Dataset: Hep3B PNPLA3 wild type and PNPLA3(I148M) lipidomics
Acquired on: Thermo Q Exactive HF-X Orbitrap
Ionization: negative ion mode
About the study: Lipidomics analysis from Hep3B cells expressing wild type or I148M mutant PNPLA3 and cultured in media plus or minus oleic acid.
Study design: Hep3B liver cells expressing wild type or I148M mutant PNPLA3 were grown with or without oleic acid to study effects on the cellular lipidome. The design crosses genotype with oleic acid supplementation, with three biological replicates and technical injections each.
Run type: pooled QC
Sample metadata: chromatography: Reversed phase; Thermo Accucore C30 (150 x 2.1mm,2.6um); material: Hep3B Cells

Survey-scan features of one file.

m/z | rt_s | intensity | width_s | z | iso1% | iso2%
983.8296 | 1271 | 4.6e4 | 6 | 1 | 66 | -
248.9362 | 1274 | 5.6e4 | 5 | - | - | -
249.0326 | 1276 | 1.8e5 | 29 | - | - | -
359.0707 | 1276 | 7.7e4 | 18 | - | - | -
879.7663 | 1276 | 7.0e4 | 5 | - | - | -
214.4481 | 1276 | 6.3e4 | 12 | - | - | -
407.1686 | 1276 | 5.9e4 | 30 | - | - | -
248.9884 | 1276 | 4.9e4 | 7 | - | - | -
396.8910 | 1276 | 3.9e4 | 6 | - | - | -
387.1022 | 1276 | 3.9e4 | 18 | - | - | -
317.9511 | 1277 | 7.2e4 | 19 | - | - | -
446.9057 | 1278 | 1.6e5 | 12 | - | - | -
374.9065 | 1278 | 1.5e5 | 12 | - | - | -
248.8912 | 1278 | 1.4e5 | 13 | - | - | -
514.8929 | 1278 | 1.3e5 | 9 | - | - | -
464.9545 | 1278 | 5.1e4 | 9 | - | - | -
300.9018 | 1278 | 4.1e4 | 10 | - | - | -
295.2275 | 1278 | 3.8e4 | 10 | - | - | -
401.9254 | 1278 | 5.7e4 | 12 | - | - | -
488.8932 | 1278 | 3.8e4 | 7 | - | - | -
588.8976 | 1279 | 1.9e5 | 18 | - | - | -
468.8965 | 1279 | 1.2e5 | 9 | - | - | -
582.8804 | 1279 | 7.0e4 | 17 | - | - | -
556.8805 | 1279 | 5.3e4 | 14 | - | - | -
600.9300 | 1279 | 4.2e4 | 14 | - | - | -
248.8849 | 1280 | 1.4e5 | 14 | - | - | -
672.8589 | 1280 | 5.7e4 | 14 | - | - | -
742.9223 | 1280 | 4.0e4 | 12 | - | - | -
532.9427 | 1280 | 3.8e4 | 10 | - | - | -
606.9472 | 1281 | 8.2e4 | 15 | - | - | -
604.8715 | 1281 | 7.4e4 | 26 | - | - | -
248.9798 | 1281 | 7.0e4 | 7 | - | - | -
646.8567 | 1281 | 5.1e4 | 14 | - | - | -
541.4640 | 1281 | 3.8e4 | 22 | - | - | -
295.9518 | 1282 | 4.6e4 | 28 | - | - | -
528.9306 | 1282 | 4.0e4 | 13 | - | - | -
736.5852 | 1283 | 1.1e5 | 15 | - | - | -
719.5863 | 1283 | 6.7e4 | 17 | - | - | -
546.9262 | 1283 | 4.0e4 | 12 | - | - | -
668.6266 | 1284 | 4.2e4 | 18 | - | - | -
738.5829 | 1284 | 4.0e4 | 15 | - | - | -
742.6328 | 1284 | 3.9e4 | 9 | - | - | -
656.8851 | 1285 | 1.8e5 | 14 | 1 | 14 | -
814.6014 | 1285 | 1.6e5 | 11 | - | - | -
512.8787 | 1285 | 4.1e4 | 14 | - | - | -
297.0590 | 1286 | 4.6e4 | 25 | - | - | -
720.5902 | 1286 | 4.0e4 | 15 | - | - | -
839.6186 | 1286 | 4.0e4 | 9 | - | - | -
797.6025 | 1286 | 1.7e5 | 11 | 1 | 59 | 22
762.6018 | 1286 | 1.1e5 | 13 | 1 | 57 | -
859.5878 | 1286 | 1.0e5 | 10 | 1 | 70 | -
569.5144 | 1286 | 6.2e4 | 28 | - | - | -
843.5927 | 1286 | 5.7e4 | 11 | 1 | 48 | -
640.5952 | 1286 | 5.4e4 | 19 | - | - | -
1007.8973 | 1286 | 4.2e4 | 25 | - | - | -
813.5978 | 1287 | 3.2e5 | 11 | - | - | -
793.6297 | 1287 | 1.2e5 | 10 | 1 | 48 | -
513.4515 | 1287 | 9.3e4 | 56 | - | - | -
815.6040 | 1287 | 6.2e4 | 10 | - | - | -
273.9804 | 1287 | 5.8e4 | 24 | - | - | -
229.9055 | 1287 | 5.6e4 | 59 | - | - | -
640.9113 | 1287 | 4.0e4 | 12 | - | - | -
735.5819 | 1288 | 1.9e5 | 15 | - | - | -
737.5810 | 1288 | 8.4e4 | 16 | - | - | -
624.8681 | 1288 | 4.7e4 | 14 | - | - | -
773.6419 | 1288 | 4.0e4 | 20 | - | - | -
294.9500 | 1289 | 3.3e5 | 26 | - | - | -
724.8731 | 1289 | 6.1e4 | 12 | - | - | -
352.9879 | 1289 | 3.9e4 | 12 | - | - | -
297.1621 | 1289 | 3.7e4 | 31 | - | - | -
230.9313 | 1290 | 6.9e4 | 30 | - | - | -
460.9433 | 1290 | 5.0e4 | 14 | - | - | -
265.9506 | 1291 | 4.5e4 | 15 | - | - | -
462.3226 | 1291 | 4.3e4 | 24 | - | - | -
436.8767 | 1291 | 4.1e4 | 27 | - | - | -
368.8894 | 1291 | 4.0e4 | 30 | - | - | -
249.0283 | 1292 | 1.0e5 | 14 | - | - | -
960.8965 | 1292 | 5.9e4 | 4 | - | - | -
985.8445 | 1293 | 1.1e5 | 5 | 1 | 83 | -
248.8886 | 1294 | 1.8e5 | 20 | - | - | -
248.9274 | 1294 | 5.9e4 | 12 | - | - | -
376.9035 | 1294 | 4.9e4 | 17 | - | - | -
430.9279 | 1294 | 4.8e4 | 17 | - | - | -
248.7131 | 1294 | 4.3e4 | 11 | - | - | -
400.9090 | 1295 | 1.7e5 | 18 | - | - | -
267.0099 | 1295 | 1.7e5 | 37 | - | - | -
248.9405 | 1295 | 9.1e4 | 14 | - | - | -
959.8282 | 1295 | 8.0e4 | 4 | 1 | 55 | -
362.9409 | 1295 | 7.3e4 | 26 | - | - | -
723.6860 | 1295 | 5.0e4 | 33 | - | - | -
240.9284 | 1295 | 4.6e4 | 16 | - | - | -
250.1088 | 1295 | 1.0e5 | 13 | - | - | -
248.9696 | 1295 | 9.9e4 | 25 | - | - | -
247.8194 | 1295 | 9.8e4 | 13 | - | - | -
430.0690 | 1295 | 8.4e4 | 23 | - | - | -
348.9539 | 1295 | 6.9e4 | 30 | - | - | -
473.2824 | 1295 | 6.3e4 | 13 | - | - | -
471.4040 | 1295 | 5.5e4 | 24 | - | - | -
223.0283 | 1295 | 4.0e4 | 15 | - | - | -
536.8839 | 1296 | 1.8e5 | 26 | - | - | -
